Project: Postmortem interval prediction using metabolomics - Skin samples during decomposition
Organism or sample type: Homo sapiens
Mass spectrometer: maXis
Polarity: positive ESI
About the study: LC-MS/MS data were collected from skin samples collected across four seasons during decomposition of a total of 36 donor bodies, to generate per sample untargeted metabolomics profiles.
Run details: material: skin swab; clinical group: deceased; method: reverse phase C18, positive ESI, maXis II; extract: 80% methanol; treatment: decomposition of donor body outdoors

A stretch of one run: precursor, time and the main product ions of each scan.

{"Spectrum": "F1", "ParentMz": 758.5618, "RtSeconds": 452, "mass_to_charge": [175.1069, 177.1103, 184.0604, 283.2623, 284.2668, 327.2812, 351.2351, 697.5063, 699.5092, 758.5693], "RelativeIntensity": [117, 121, 229, 999, 298, 121, 105, 367, 117, 320]}

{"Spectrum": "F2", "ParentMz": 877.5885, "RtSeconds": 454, "mass_to_charge": [199.1736, 283.2631, 340.3378, 595.3337, 596.3238, 681.3513, 875.3095, 875.5131, 875.5445, 877.5809], "RelativeIntensity": [20, 33, 24, 47, 28, 23, 20, 32, 26, 999]}

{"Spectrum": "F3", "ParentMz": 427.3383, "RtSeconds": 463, "mass_to_charge": [93.0690, 109.0964, 161.1406, 163.1479, 171.1073, 184.1724, 284.2648, 323.2655, 395.2219, 427.3417], "RelativeIntensity": [23, 26, 41, 33, 23, 23, 24, 25, 27, 999]}

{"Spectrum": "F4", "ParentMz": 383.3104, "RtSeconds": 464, "mass_to_charge": [109.1032, 114.0941, 165.1229, 207.2137, 251.0384, 279.2739, 307.1468, 339.3262, 381.3221, 383.3095], "RelativeIntensity": [85, 69, 71, 67, 58, 64, 57, 70, 114, 999]}

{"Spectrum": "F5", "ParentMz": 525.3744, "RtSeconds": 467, "mass_to_charge": [157.1068, 185.1284, 201.1405, 201.1661, 205.1438, 217.1632, 325.1227, 337.2536, 523.3568, 525.3693], "RelativeIntensity": [73, 68, 72, 86, 80, 176, 81, 81, 504, 999]}

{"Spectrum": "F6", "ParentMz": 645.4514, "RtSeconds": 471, "mass_to_charge": [227.2004, 248.1667, 255.1994, 265.1324, 267.1576, 337.2854, 348.3483, 642.4259, 643.4219, 645.4506], "RelativeIntensity": [29, 21, 18, 17, 40, 18, 17, 20, 42, 999]}

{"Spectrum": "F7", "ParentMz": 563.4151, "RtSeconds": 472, "mass_to_charge": [116.9928, 171.1394, 172.1469, 195.1411, 199.1659, 254.2421, 283.2238, 283.2650, 560.3685, 560.8452], "RelativeIntensity": [144, 462, 293, 185, 999, 219, 158, 171, 404, 241]}

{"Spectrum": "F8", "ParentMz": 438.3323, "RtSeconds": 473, "mass_to_charge": [98.9854, 116.9853, 239.1375, 379.2968, 380.2984, 436.3635], "RelativeIntensity": [999, 42, 218, 263, 86, 55]}

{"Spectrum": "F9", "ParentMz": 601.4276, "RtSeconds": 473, "mass_to_charge": [224.2131, 233.0997, 255.2324, 259.0285, 375.1879, 397.2160, 425.3506, 437.2409, 599.4277, 601.4226], "RelativeIntensity": [21, 25, 32, 30, 22, 19, 19, 19, 24, 999]}

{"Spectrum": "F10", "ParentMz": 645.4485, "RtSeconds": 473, "mass_to_charge": [105.0374, 225.1108, 227.1857, 255.1691, 257.1832, 379.2899, 558.3709, 642.4741, 643.4280, 645.4526], "RelativeIntensity": [242, 246, 410, 358, 231, 216, 261, 380, 503, 999]}

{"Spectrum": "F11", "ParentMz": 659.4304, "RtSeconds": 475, "mass_to_charge": [98.9872, 117.0890, 199.1445, 225.1908, 284.2706, 332.2274, 365.1071, 656.4183, 657.4497, 659.4299], "RelativeIntensity": [24, 32, 21, 22, 27, 25, 21, 33, 79, 999]}

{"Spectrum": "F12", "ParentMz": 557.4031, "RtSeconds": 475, "mass_to_charge": [129.0559, 173.1357, 177.1256, 201.0911, 261.1219, 383.1953, 417.3258, 516.3508, 554.2851, 554.3651], "RelativeIntensity": [680, 680, 832, 846, 943, 638, 999, 610, 791, 680]}

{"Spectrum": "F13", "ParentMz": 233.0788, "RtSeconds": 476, "mass_to_charge": [209.7929, 233.0779], "RelativeIntensity": [26, 999]}

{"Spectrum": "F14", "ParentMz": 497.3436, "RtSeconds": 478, "mass_to_charge": [122.0636, 180.9959, 212.2175, 226.1489, 259.1183, 283.2619, 339.2968, 353.2305, 480.3950, 497.3425], "RelativeIntensity": [58, 62, 55, 55, 61, 91, 61, 58, 65, 999]}

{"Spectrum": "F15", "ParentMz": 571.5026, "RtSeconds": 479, "mass_to_charge": [193.0589, 211.0741, 239.0665, 257.0825, 313.1611, 387.2272, 443.3241, 499.4101, 569.5195, 571.5016], "RelativeIntensity": [45, 55, 57, 180, 78, 59, 115, 59, 57, 999]}

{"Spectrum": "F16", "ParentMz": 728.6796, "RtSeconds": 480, "mass_to_charge": [99.0080, 166.1655, 175.1726, 184.1163, 216.1451, 239.1946, 243.1230, 379.3831, 429.3834, 728.6720], "RelativeIntensity": [187, 114, 102, 348, 114, 170, 114, 170, 110, 999]}

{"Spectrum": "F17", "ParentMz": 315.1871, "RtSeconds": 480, "mass_to_charge": [105.0527, 149.0931, 150.0928, 313.3794], "RelativeIntensity": [132, 999, 143, 140]}

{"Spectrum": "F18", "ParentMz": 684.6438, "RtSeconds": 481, "mass_to_charge": [165.1261, 226.2588, 277.1313, 283.3126, 299.2214, 305.2409, 349.1222, 351.1372, 484.4305, 684.6456], "RelativeIntensity": [11, 11, 25, 12, 15, 12, 11, 11, 12, 999]}

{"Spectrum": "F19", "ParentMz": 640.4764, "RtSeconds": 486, "mass_to_charge": [151.1366, 161.0974, 175.1182, 193.1440, 227.2060, 311.2723, 311.3090, 312.2977, 427.2468, 437.2774], "RelativeIntensity": [772, 659, 504, 504, 628, 638, 999, 978, 536, 576]}

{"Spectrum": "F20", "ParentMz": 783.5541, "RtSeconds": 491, "mass_to_charge": [171.1381, 172.1396, 199.1168, 199.1653, 227.1954, 228.2076, 255.2357, 723.5339, 724.5345, 781.5308], "RelativeIntensity": [999, 111, 59, 126, 840, 203, 79, 102, 66, 70]}

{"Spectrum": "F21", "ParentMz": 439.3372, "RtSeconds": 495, "mass_to_charge": [98.9850, 116.9968, 205.2061, 225.1682, 239.1431, 313.2708, 379.2957, 420.3056, 437.4042, 439.3344], "RelativeIntensity": [999, 118, 139, 96, 325, 74, 142, 105, 85, 642]}

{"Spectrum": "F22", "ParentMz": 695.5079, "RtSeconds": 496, "mass_to_charge": [171.1368, 172.1419, 227.2007, 228.2000, 311.2979, 379.2997, 411.2658, 413.2739, 635.4420, 635.4909], "RelativeIntensity": [715, 62, 999, 150, 95, 51, 142, 58, 44, 69]}

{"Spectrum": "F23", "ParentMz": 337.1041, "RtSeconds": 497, "mass_to_charge": [81.0714, 97.1062, 133.1169, 255.0043, 256.9645, 303.2546], "RelativeIntensity": [787, 999, 272, 484, 348, 288]}

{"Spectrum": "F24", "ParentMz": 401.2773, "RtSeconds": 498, "mass_to_charge": [117.0857, 131.0642, 259.1513, 299.1572, 382.4084, 383.3106, 383.4332, 399.2281, 399.3158, 401.2784], "RelativeIntensity": [115, 107, 188, 107, 115, 165, 107, 153, 289, 999]}

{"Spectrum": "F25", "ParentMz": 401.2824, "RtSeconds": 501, "mass_to_charge": [105.0746, 159.1209, 175.1455, 196.9650, 197.1249, 221.2197, 324.2849, 383.3963, 384.3368, 401.2799], "RelativeIntensity": [156, 168, 177, 145, 174, 145, 174, 240, 217, 999]}

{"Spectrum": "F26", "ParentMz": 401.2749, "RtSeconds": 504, "mass_to_charge": [95.0875, 102.0279, 158.1325, 213.1484, 215.0144, 312.2798, 352.3833, 382.4027, 385.3485, 399.3102], "RelativeIntensity": [550, 376, 434, 384, 471, 528, 651, 608, 536, 999]}

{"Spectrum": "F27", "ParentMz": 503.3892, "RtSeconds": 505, "mass_to_charge": [171.0926, 171.1366, 172.1133, 172.1498, 227.2023, 228.2003, 254.2456, 303.2019, 445.2441, 500.4211], "RelativeIntensity": [79, 999, 42, 70, 779, 109, 62, 53, 48, 44]}

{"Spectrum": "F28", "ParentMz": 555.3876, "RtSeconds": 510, "mass_to_charge": [98.1064, 153.0928, 191.1008, 227.2001, 233.2309, 292.2949, 351.2235, 369.2626, 552.8619, 555.3807], "RelativeIntensity": [73, 49, 42, 60, 44, 67, 50, 55, 62, 999]}

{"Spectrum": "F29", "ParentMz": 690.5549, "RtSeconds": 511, "mass_to_charge": [131.0789, 198.1846, 226.2186, 255.2465, 293.1867, 315.0316, 496.4145, 687.4557, 687.4995, 688.5117], "RelativeIntensity": [279, 913, 999, 360, 271, 245, 343, 354, 633, 705]}

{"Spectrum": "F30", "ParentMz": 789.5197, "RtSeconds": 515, "mass_to_charge": [325.1895, 629.2556, 629.3698, 630.3889, 645.3799, 646.3907, 786.5319, 786.5789, 787.4466, 787.5215], "RelativeIntensity": [236, 224, 608, 272, 369, 230, 285, 221, 294, 999]}

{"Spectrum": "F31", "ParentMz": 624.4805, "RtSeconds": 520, "mass_to_charge": [171.1396, 255.2320, 313.1695, 339.2796, 339.3088, 339.3289, 340.3305, 341.0473, 476.0052, 622.0255], "RelativeIntensity": [333, 524, 389, 709, 389, 456, 789, 352, 364, 999]}

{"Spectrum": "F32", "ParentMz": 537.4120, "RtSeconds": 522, "mass_to_charge": [95.0844, 226.9223, 231.0875, 237.1340, 255.1623, 256.1604, 281.2968, 437.3124, 522.4328, 537.4122], "RelativeIntensity": [45, 42, 37, 38, 57, 50, 53, 37, 37, 999]}

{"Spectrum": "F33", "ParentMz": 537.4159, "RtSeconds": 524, "mass_to_charge": [143.0735, 256.1639, 277.1270, 279.2063, 308.2925, 337.0573, 453.1289, 535.3251, 535.3979, 537.4146], "RelativeIntensity": [127, 88, 76, 116, 75, 86, 79, 77, 247, 999]}

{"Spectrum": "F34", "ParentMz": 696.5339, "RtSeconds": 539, "mass_to_charge": [117.0934, 175.1254, 215.1669, 227.2051, 313.1602, 497.3312, 509.4666, 676.4673, 678.3769, 696.5381], "RelativeIntensity": [65, 59, 49, 49, 37, 64, 45, 38, 39, 999]}

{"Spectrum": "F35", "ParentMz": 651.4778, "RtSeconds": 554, "mass_to_charge": [109.0705, 115.1128, 157.1202, 227.1762, 227.1969, 337.1018, 338.1148, 379.3151, 649.4425, 651.4808], "RelativeIntensity": [134, 114, 161, 223, 190, 447, 172, 117, 138, 999]}

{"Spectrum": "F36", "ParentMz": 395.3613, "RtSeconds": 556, "mass_to_charge": [95.0826, 105.0665, 107.0852, 145.0989, 153.1557, 159.1117, 161.1344, 172.9984, 173.1322, 379.4055], "RelativeIntensity": [685, 820, 786, 999, 820, 696, 696, 988, 674, 898]}

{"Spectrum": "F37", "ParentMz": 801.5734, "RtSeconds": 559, "mass_to_charge": [236.1832, 246.1548, 260.0869, 309.2239, 329.1413, 797.3663, 799.5138, 799.5758, 799.6238, 801.5681], "RelativeIntensity": [57, 73, 58, 72, 58, 69, 69, 195, 99, 999]}

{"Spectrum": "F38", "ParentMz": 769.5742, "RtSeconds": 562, "mass_to_charge": [117.0886, 173.1132, 193.1400, 206.1434, 231.1581, 233.1750, 357.1202, 487.3216, 488.3219, 769.5796], "RelativeIntensity": [45, 26, 29, 27, 24, 26, 26, 92, 46, 999]}

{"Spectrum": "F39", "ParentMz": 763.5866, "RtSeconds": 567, "mass_to_charge": [171.1381, 227.1274, 227.1981, 228.2056, 255.2301, 256.2361, 283.2659, 311.2906, 312.2935, 763.5845], "RelativeIntensity": [644, 97, 868, 159, 999, 168, 143, 486, 228, 96]}

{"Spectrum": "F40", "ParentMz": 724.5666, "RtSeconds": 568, "mass_to_charge": [227.1995, 228.2007, 229.2043, 255.2290, 256.2339, 257.2412, 284.2584, 285.2670, 724.5568], "RelativeIntensity": [999, 509, 223, 887, 650, 367, 40, 44, 246]}

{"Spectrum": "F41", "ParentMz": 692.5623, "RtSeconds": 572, "mass_to_charge": [171.1395, 199.1720, 227.1976, 228.2014, 255.2295, 256.2250, 283.2581, 284.2624, 311.2910, 692.5667], "RelativeIntensity": [239, 205, 830, 163, 999, 89, 257, 96, 427, 742]}

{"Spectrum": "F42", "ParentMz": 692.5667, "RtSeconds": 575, "mass_to_charge": [171.1424, 186.1394, 227.1975, 228.2023, 255.1656, 255.2314, 256.2363, 283.2598, 311.2960, 692.5654], "RelativeIntensity": [126, 87, 785, 134, 86, 999, 190, 80, 90, 279]}

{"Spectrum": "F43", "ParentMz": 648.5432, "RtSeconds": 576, "mass_to_charge": [171.1469, 227.2052, 228.2180, 255.2320, 256.2452, 283.2615, 337.0586, 337.1018, 338.1189, 648.5355], "RelativeIntensity": [182, 546, 180, 976, 182, 258, 299, 794, 195, 999]}

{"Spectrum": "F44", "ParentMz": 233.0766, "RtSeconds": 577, "mass_to_charge": [233.0809], "RelativeIntensity": [999]}

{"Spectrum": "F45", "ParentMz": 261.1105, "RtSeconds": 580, "mass_to_charge": [176.9746, 184.0898, 219.0110], "RelativeIntensity": [673, 999, 195]}

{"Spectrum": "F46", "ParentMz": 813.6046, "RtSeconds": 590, "mass_to_charge": [176.1395, 207.1247, 212.0980, 262.2491, 271.1707, 292.2231, 603.4189, 719.5366, 811.6101, 813.6118], "RelativeIntensity": [34, 33, 47, 74, 37, 32, 39, 38, 40, 999]}

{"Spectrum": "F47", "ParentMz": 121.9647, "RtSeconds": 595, "mass_to_charge": [121.9447, 121.9666, 122.0870], "RelativeIntensity": [246, 999, 224]}

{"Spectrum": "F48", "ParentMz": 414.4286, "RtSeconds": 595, "mass_to_charge": [85.1037, 109.0999, 226.9477, 277.9117, 366.3950, 374.1593, 396.4121, 397.3951, 398.4211, 414.4282], "RelativeIntensity": [280, 172, 208, 196, 300, 212, 471, 192, 204, 999]}

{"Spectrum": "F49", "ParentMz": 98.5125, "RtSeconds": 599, "mass_to_charge": [77.9964, 87.0083, 87.0789, 88.0023, 88.8718, 90.9477, 96.0128, 96.9965, 97.0123], "RelativeIntensity": [158, 999, 110, 531, 103, 558, 613, 358, 407]}
